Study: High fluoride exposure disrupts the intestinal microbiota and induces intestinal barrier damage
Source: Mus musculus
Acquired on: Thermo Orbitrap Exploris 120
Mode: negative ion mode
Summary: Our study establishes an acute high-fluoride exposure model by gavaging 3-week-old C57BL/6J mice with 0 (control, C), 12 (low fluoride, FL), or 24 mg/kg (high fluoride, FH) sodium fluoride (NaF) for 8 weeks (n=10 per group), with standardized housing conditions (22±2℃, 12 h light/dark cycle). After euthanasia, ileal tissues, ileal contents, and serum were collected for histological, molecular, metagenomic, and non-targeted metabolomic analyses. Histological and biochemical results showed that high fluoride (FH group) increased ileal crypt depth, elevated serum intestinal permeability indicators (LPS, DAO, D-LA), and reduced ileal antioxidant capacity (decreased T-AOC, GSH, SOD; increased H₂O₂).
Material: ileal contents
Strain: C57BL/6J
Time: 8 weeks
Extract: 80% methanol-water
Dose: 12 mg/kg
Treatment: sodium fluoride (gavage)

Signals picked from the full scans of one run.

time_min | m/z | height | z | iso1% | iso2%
3.77 | 530.2250 | 4.8e5 | - | - | -
3.77 | 498.2527 | 4.8e5 | - | - | -
3.77 | 412.1537 | 4.6e5 | - | - | -
3.78 | 473.3222 | 1.1e6 | 1 | 26 | -
3.78 | 533.2785 | 9.0e5 | 1 | 24 | -
3.78 | 421.1635 | 6.5e5 | 1 | 28 | -
3.78 | 604.2728 | 6.4e5 | 2 | 74 | -
3.78 | 533.1656 | 4.4e5 | - | - | -
3.78 | 513.1972 | 3.6e5 | - | - | -
3.78 | 678.3392 | 1.1e6 | - | - | -
3.78 | 486.1385 | 5.3e5 | - | - | -
3.78 | 117.0190 | 5.3e5 | - | - | -
3.78 | 648.2997 | 5.0e5 | 2 | 75 | -
3.78 | 530.3305 | 4.4e5 | - | - | -
3.78 | 530.3200 | 3.9e5 | - | - | -
3.78 | 585.2940 | 3.6e5 | - | - | -
3.78 | 365.1961 | 3.6e5 | - | - | -
3.78 | 541.1451 | 3.6e5 | - | - | -
3.78 | 463.1536 | 3.5e5 | - | - | -
3.79 | 245.0925 | 2.3e6 | 1 | 21 | -
3.79 | 535.1080 | 1.4e6 | 1 | 36 | -
3.79 | 383.1272 | 1.4e6 | 1 | 18 | -
3.79 | 405.1574 | 1.0e6 | 1 | 21 | -
3.79 | 160.8416 | 8.5e5 | - | - | -
3.79 | 408.2048 | 8.2e5 | 1 | 16 | -
3.79 | 886.4593 | 5.5e5 | 1 | 58 | -
3.79 | 347.1337 | 5.4e5 | - | - | -
3.79 | 357.0816 | 4.5e5 | - | - | -
3.79 | 417.1760 | 3.6e5 | - | - | -
3.79 | 415.1956 | 3.6e5 | - | - | -
3.79 | 790.3574 | 3.6e5 | - | - | -
3.79 | 388.1792 | 6.3e5 | 1 | 26 | -
3.79 | 256.0377 | 5.2e5 | - | - | -
3.79 | 359.1336 | 3.6e5 | - | - | -
3.79 | 429.1578 | 3.6e5 | - | - | -
3.80 | 503.2661 | 2.1e6 | 1 | 21 | -
3.80 | 311.2220 | 7.9e5 | - | - | -
3.80 | 377.1443 | 6.5e5 | - | - | -
3.80 | 568.2550 | 5.1e5 | - | - | -
3.80 | 75.1491 | 4.0e5 | - | - | -
